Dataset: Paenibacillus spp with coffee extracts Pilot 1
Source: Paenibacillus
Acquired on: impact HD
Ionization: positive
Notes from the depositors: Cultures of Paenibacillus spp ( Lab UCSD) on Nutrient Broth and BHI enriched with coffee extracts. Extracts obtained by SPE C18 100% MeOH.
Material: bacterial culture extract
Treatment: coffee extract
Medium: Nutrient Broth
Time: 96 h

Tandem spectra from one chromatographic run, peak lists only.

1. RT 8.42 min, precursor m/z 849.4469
Abundant (over 30%): 685.4376 / 686.4406
Less abundant (10 to 30%): 687.4430
Low abundance (up to 10%): 104.9566 / 186.9714 / 688.4384 / 703.4474

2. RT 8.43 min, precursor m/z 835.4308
Abundant (over 30%): 685.4372 / 686.4409
Less abundant (10 to 30%): 687.4427
Low abundance (up to 10%): 104.9534 / 173.0529 / 175.0074 / 176.0406 / 688.4485

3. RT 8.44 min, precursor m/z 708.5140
Abundant (over 30%): 495.2619 / 496.2631 / 551.3258 / 552.3322 / 607.3926 / 608.3961 / 663.4550
Less abundant (10 to 30%): 439.1982 / 553.3303 / 664.4557
Low abundance (up to 10%): 383.1314 / 440.2004 / 497.2632 / 554.3383 / 609.3949 / 610.3963 / 665.4647

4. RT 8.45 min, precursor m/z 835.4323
Abundant (over 30%): 685.4379 / 686.4419
Less abundant (10 to 30%): 687.4481
Low abundance (up to 10%): 104.9570 / 173.0536 / 175.0088 / 176.0399 / 176.9879 / 688.4515 / 703.4399 / 724.2513 / 833.8187

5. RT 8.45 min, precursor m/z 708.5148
Abundant (over 30%): 495.2621 / 551.3262 / 552.3284 / 607.3912 / 663.4558
Less abundant (10 to 30%): 439.1981 / 496.2654 / 608.3956 / 664.4546
Low abundance (up to 10%): 104.9573 / 186.9710 / 228.9661 / 383.1310 / 440.1983 / 497.2659 / 553.3445 / 554.3444 / 559.5200 / 609.3975 / 665.4543

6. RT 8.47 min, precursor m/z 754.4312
Abundant (over 30%): 685.4388 / 686.4420
Less abundant (10 to 30%): 687.4434
Low abundance (up to 10%): 88.0726 / 496.3246 / 583.3914 / 612.4101 / 688.4448 / 703.4454 / 724.2420 / 724.4990 / 734.9977 / 735.2524 / 735.5103 / 735.7522 / 736.0032 / 738.2599 / 738.5040 / 738.7593 / 739.0052 / 739.2548 / 739.5180 / 739.7700 / 752.5233 / 752.7640

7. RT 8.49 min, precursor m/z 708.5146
Abundant (over 30%): 495.2635 / 496.2625 / 551.3267 / 607.3913 / 608.3925 / 663.4565
Less abundant (10 to 30%): 439.1971 / 552.3317 / 553.3303 / 664.4608
Low abundance (up to 10%): 104.9558 / 186.9702 / 383.1374 / 440.2100 / 497.2664 / 609.4025 / 665.4619

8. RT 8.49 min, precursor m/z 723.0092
Abundant (over 30%): 685.4377 / 686.4420
Low abundance (up to 10%): 687.4436 / 703.4494

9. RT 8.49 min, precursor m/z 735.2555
Abundant (over 30%): 724.0012 / 724.2468 / 735.2569
Less abundant (10 to 30%): 117.0584 / 186.9715 / 409.2614 / 496.3275 / 554.3717 / 733.2960
Low abundance (up to 10%): 172.9536 / 313.1918 / 351.7110 / 380.2404 / 409.7628 / 416.2635 / 438.2841 / 466.2968 / 467.3145 / 473.9740 / 496.8264 / 583.3981 / 612.4130 / 641.4312 / 670.4495 / 699.4717 / 724.4932 / 728.4996 / 731.7496 / 733.0911 / 733.4868

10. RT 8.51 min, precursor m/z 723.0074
Abundant (over 30%): 685.4373 / 686.4408
Low abundance (up to 10%): 583.3879 / 687.4452

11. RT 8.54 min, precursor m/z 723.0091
Abundant (over 30%): 685.4371 / 686.4409
Low abundance (up to 10%): 438.2789 / 467.3023 / 687.4429 / 703.4490

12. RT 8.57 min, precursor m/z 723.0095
Abundant (over 30%): 685.4377 / 686.4412
Low abundance (up to 10%): 438.2842 / 525.3442 / 554.3669 / 583.3892 / 687.4384 / 703.4509

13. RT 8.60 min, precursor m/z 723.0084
Abundant (over 30%): 685.4368 / 686.4401
Low abundance (up to 10%): 351.2136 / 409.2593 / 467.3029 / 525.3478 / 554.3705 / 559.5168 / 641.4326 / 641.9304 / 687.4419 / 703.4518

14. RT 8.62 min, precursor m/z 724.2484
Abundant (over 30%): 685.4373 / 686.4413 / 724.2463
Low abundance (up to 10%): 409.2559 / 559.5178 / 687.4461 / 703.4474

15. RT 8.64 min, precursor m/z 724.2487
Abundant (over 30%): 685.4384 / 686.4418 / 724.2476
Low abundance (up to 10%): 389.2440 / 409.2613 / 438.2790 / 496.3269 / 554.3704 / 559.5163 / 583.3954 / 687.4420 / 688.4462 / 703.4471

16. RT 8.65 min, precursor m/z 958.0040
Abundant (over 30%): 958.0067
Low abundance (up to 10%): 80.9907 / 157.0951 / 175.1063 / 233.1540 / 247.8092 / 268.9833 / 380.2257 / 389.2390 / 438.2823 / 438.7855 / 467.3092 / 467.8130 / 468.3076 / 496.3195 / 496.8245 / 505.3337 / 525.3528 / 525.8524 / 554.3749 / 554.8706 / 583.3871 / 612.3976 / 641.4355 / 699.4741 / 724.2551 / 728.4952 / 728.9980 / 757.5253 / 786.5435 / 795.5497 / 845.0817 / 853.6049 / 942.1588 / 952.5626

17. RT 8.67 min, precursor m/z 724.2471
Abundant (over 30%): 685.4371 / 686.4409 / 724.2463
Low abundance (up to 10%): 559.5140 / 583.3934 / 612.4113 / 687.4431

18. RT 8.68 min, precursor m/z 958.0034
Abundant (over 30%): 958.0032
Low abundance (up to 10%): 175.1041 / 186.1015 / 215.1200 / 313.1838 / 380.7325 / 409.2609 / 409.7652 / 438.2786 / 438.7905 / 467.3012 / 467.7998 / 496.3263 / 496.8228 / 554.3697 / 583.3962 / 612.4136 / 612.9131 / 641.4399 / 670.4614 / 699.9787 / 729.0033 / 738.4960 / 786.3019 / 795.5558 / 899.8455 / 911.6169

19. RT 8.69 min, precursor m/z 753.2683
Abundant (over 30%): 685.4363 / 686.4395 / 738.7599 / 739.0071 / 749.7648 / 750.0167 / 750.2690 / 750.5221 / 753.2672
Less abundant (10 to 30%): 88.0726 / 687.4398 / 723.9877 / 724.4919 / 735.2518 / 738.5031 / 739.2620 / 739.5109 / 749.5126 / 750.7674
Low abundance (up to 10%): 104.9545 / 380.2437 / 438.7825 / 447.2722 / 496.3268 / 519.2606 / 554.3695 / 555.3696 / 577.4753 / 583.3872 / 724.2456 / 735.5028 / 735.7698 / 736.0057 / 738.2480 / 739.7601 / 751.0349

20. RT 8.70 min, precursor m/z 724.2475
Abundant (over 30%): 685.4374 / 686.4404 / 724.2473
Low abundance (up to 10%): 435.2778 / 438.2836 / 496.3257 / 554.3674 / 559.5135 / 612.4151 / 687.4432 / 703.4457

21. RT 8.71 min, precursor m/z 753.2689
Abundant (over 30%): 685.4371 / 686.4438 / 738.7592 / 739.0114 / 739.2589 / 749.7634 / 750.0164 / 750.2625 / 753.2673
Less abundant (10 to 30%): 88.0737 / 409.2614 / 724.4971 / 738.5059 / 739.5149 / 749.5118 / 750.5150 / 750.7649 / 751.0119
Low abundance (up to 10%): 186.9723 / 496.8168 / 525.3434 / 554.3674 / 577.4758 / 670.4625 / 687.4438 / 724.0010 / 724.2414 / 724.7492 / 728.5025 / 735.0012 / 735.2515 / 735.5078 / 738.0106 / 739.7503 / 750.9028 / 751.5033

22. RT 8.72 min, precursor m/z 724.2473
Abundant (over 30%): 685.4379 / 686.4418 / 724.2473
Low abundance (up to 10%): 409.2591 / 438.2818 / 496.3194 / 554.3681 / 559.5144 / 687.4440

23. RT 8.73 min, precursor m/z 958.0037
Abundant (over 30%): 958.0042
Less abundant (10 to 30%): 467.3094
Low abundance (up to 10%): 176.9909 / 186.0980 / 215.1219 / 268.9843 / 409.2537 / 418.9805 / 438.2836 / 438.7875 / 447.2956 / 496.8315 / 524.3416 / 553.3625 / 554.8654 / 583.3924 / 612.4054 / 612.9106 / 641.4351 / 670.9548 / 699.4761 / 699.9855 / 728.5128 / 787.0446 / 844.5876 / 911.6458

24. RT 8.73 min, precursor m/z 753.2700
Abundant (over 30%): 685.4370 / 686.4406 / 749.7603 / 750.0165 / 750.2689 / 753.2689
Less abundant (10 to 30%): 724.2419 / 738.5043 / 738.7621 / 739.0073 / 739.2586 / 749.5070 / 750.5170
Low abundance (up to 10%): 88.0729 / 104.9545 / 380.7499 / 397.2539 / 409.2612 / 473.9745 / 496.3261 / 519.2628 / 578.4791 / 583.3882 / 640.4300 / 687.4677 / 699.9789 / 724.0023 / 724.5030 / 735.0092 / 735.2483 / 735.5129 / 735.7434 / 739.5159 / 750.7675 / 751.0122 / 751.5281

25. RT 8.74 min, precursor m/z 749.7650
Abundant (over 30%): 685.4364 / 686.4405 / 749.7657
Less abundant (10 to 30%): 88.0731 / 738.7583 / 746.3119 / 746.5132 / 746.7086 / 746.9204
Low abundance (up to 10%): 186.0992 / 268.9866 / 380.7379 / 409.2592 / 415.9229 / 435.2811 / 467.2966 / 474.3079 / 496.3200 / 525.3436 / 525.8535 / 577.4793 / 612.4159 / 612.9160 / 641.4346 / 670.4625 / 724.2425 / 724.4987 / 724.7505 / 724.9879 / 734.9904 / 735.2496 / 735.5199 / 738.2784 / 738.5072 / 747.1247 / 747.3199

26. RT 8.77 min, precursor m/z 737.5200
Abundant (over 30%): 724.0037 / 724.2437 / 724.4982 / 724.7478 / 735.0067 / 735.2530 / 735.5043 / 735.7577
Less abundant (10 to 30%): 186.0990 / 380.2412 / 409.2596 / 438.2798 / 525.3560 / 554.3715 / 583.3926 / 612.4123 / 641.4323 / 670.4494 / 679.4687 / 699.4750 / 699.9890 / 724.9998 / 735.9136 / 736.0044 / 737.5156
Low abundance (up to 10%): 396.9199 / 438.7823 / 447.2807 / 454.9607 / 467.3039 / 467.8069 / 473.9729 / 493.3225 / 496.3287 / 554.8651 / 735.1103

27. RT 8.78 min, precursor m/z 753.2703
Abundant (over 30%): 685.4394 / 686.4385 / 738.5057 / 738.7585 / 739.0076 / 749.7651 / 750.0147 / 750.2643 / 750.5156 / 753.2675
Less abundant (10 to 30%): 88.0723 / 724.5042 / 735.2615 / 739.5059 / 749.5160 / 750.7690
Low abundance (up to 10%): 244.1467 / 438.2857 / 467.2977 / 496.3268 / 513.0028 / 519.2596 / 554.3744 / 670.4598 / 687.4385 / 723.9912 / 724.2429 / 735.0068 / 735.5079 / 735.7498 / 738.2338 / 739.2632 / 739.7577 / 741.8817 / 750.0941 / 750.8283

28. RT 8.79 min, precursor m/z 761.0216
Abundant (over 30%): 723.9968 / 724.2469 / 738.5061 / 738.7589 / 739.0056 / 739.2579 / 761.0222
Less abundant (10 to 30%): 101.0339 / 102.0905 / 685.4448 / 724.5012 / 724.7468 / 725.0038 / 739.5175 / 749.7767 / 758.1258 / 758.3323 / 758.5214 / 758.7257
Low abundance (up to 10%): 104.9572 / 196.9695 / 331.2093 / 351.8815 / 380.2411 / 416.2624 / 482.3072 / 489.3138 / 493.6521 / 559.5180 / 612.4157 / 692.4697 / 739.1028 / 746.2944 / 746.7103 / 758.9249 / 759.1335

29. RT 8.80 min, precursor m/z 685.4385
Abundant (over 30%): 685.4383
Low abundance (up to 10%): 519.2652

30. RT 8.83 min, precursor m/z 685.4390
Abundant (over 30%): 685.4388

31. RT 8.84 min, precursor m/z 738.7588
Abundant (over 30%): 738.7590
Less abundant (10 to 30%): 723.9972 / 724.2493 / 724.4985 / 735.5035
Low abundance (up to 10%): 157.0942 / 380.2326 / 389.2422 / 409.2611 / 438.2835 / 467.3071 / 473.9708 / 474.3145 / 493.3175 / 496.3272 / 525.3478 / 525.8533 / 526.3432 / 554.3740 / 583.3776 / 612.4101 / 641.4370 / 641.9377 / 670.9669 / 724.7462 / 725.0043 / 725.2557 / 735.0033 / 735.1077 / 735.2534 / 735.3133 / 735.7579 / 736.0079 / 736.2509 / 736.3062 / 736.5290

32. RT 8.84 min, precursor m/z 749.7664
Abundant (over 30%): 685.4402 / 749.7675
Less abundant (10 to 30%): 88.0732 / 612.4129 / 686.4440 / 724.4954 / 738.5126 / 738.7533 / 739.0110 / 746.5177 / 746.7173 / 746.9207
Low abundance (up to 10%): 104.9568 / 186.0982 / 196.9721 / 373.2377 / 380.2320 / 389.2417 / 438.2750 / 454.9608 / 467.3090 / 473.9719 / 496.3284 / 496.8273 / 513.0046 / 532.0181 / 554.8835 / 576.3929 / 641.4354 / 670.9626 / 699.4693 / 699.9874 / 735.2529 / 735.7515 / 739.5072 / 747.3237

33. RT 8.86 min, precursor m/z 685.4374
Abundant (over 30%): 685.4371
Low abundance (up to 10%): 519.2565

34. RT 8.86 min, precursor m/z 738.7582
Abundant (over 30%): 738.7567
Less abundant (10 to 30%): 723.9962 / 724.2461 / 724.4995
Low abundance (up to 10%): 186.0984 / 409.7683 / 435.2779 / 447.2819 / 467.3018 / 473.9816 / 493.9907 / 496.8235 / 512.6725 / 513.0055 / 525.3484 / 532.0200 / 554.3695 / 583.3882 / 583.8964 / 612.4199 / 612.9142 / 641.4332 / 641.9330 / 670.4573 / 670.9568 / 699.4800 / 724.7494 / 724.9986 / 728.9955 / 735.0037 / 735.2521 / 735.5060 / 735.7539 / 736.0070 / 736.0952 / 736.4966

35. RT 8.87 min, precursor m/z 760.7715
Abundant (over 30%): 723.9987 / 724.2430 / 724.5004 / 738.5089 / 738.7571 / 739.0127 / 739.2540 / 760.7730
Less abundant (10 to 30%): 102.0912 / 724.7531 / 725.0002 / 758.1215 / 758.3165 / 758.5206 / 758.7313
Low abundance (up to 10%): 104.9576 / 172.9519 / 186.9659 / 438.2770 / 445.2877 / 453.2823 / 513.0063 / 591.4974 / 641.4154 / 661.4434 / 670.4592 / 724.1143 / 725.2502 / 738.2443 / 739.5086 / 740.0072 / 746.7186 / 757.5195 / 757.9103 / 758.9277 / 759.1443

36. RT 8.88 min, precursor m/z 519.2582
Abundant (over 30%): 519.2584
Less abundant (10 to 30%): 123.0844 / 444.3781
Low abundance (up to 10%): 104.9562 / 175.0050 / 378.3236 / 438.1960 / 445.3769 / 446.3916 / 517.3659 / 517.4698

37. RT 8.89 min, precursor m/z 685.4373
Abundant (over 30%): 685.4370

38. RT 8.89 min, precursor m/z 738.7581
Abundant (over 30%): 738.7583
Less abundant (10 to 30%): 723.9960 / 724.2471 / 724.4985 / 724.7521 / 735.5050
Low abundance (up to 10%): 157.0760 / 247.8103 / 380.2365 / 409.2592 / 447.2825 / 467.3024 / 473.9791 / 474.3140 / 496.3259 / 525.8447 / 554.3652 / 583.8859 / 612.4131 / 612.9173 / 641.4304 / 641.9342 / 670.4493 / 670.9544 / 679.4615 / 699.4745 / 724.9984 / 725.2542 / 728.5003 / 735.0009 / 735.2578 / 735.7090 / 735.7591 / 736.0038 / 736.2751 / 736.5109

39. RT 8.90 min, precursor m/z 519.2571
Abundant (over 30%): 519.2561
Less abundant (10 to 30%): 123.0837
Low abundance (up to 10%): 95.0494 / 104.9565 / 176.0383 / 186.9682 / 444.3785 / 445.3807 / 446.3851 / 447.3892 / 517.3635 / 517.4702

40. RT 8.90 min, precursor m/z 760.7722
Abundant (over 30%): 723.9917 / 724.2516 / 724.4997 / 738.5057 / 738.7585 / 739.0051 / 739.2592 / 760.7681
Less abundant (10 to 30%): 102.0934 / 268.9811 / 591.5021 / 685.4516 / 724.7403 / 724.9968 / 738.2557 / 739.5013 / 749.7606 / 757.2652 / 757.5132 / 757.6703 / 758.1216 / 758.3246 / 758.5261 / 758.7238 / 758.9218
Low abundance (up to 10%): 186.9750 / 431.2722 / 496.3215 / 525.3484 / 641.9340 / 670.4579 / 724.6794 / 725.2404 / 728.5034 / 739.7607 / 740.5126
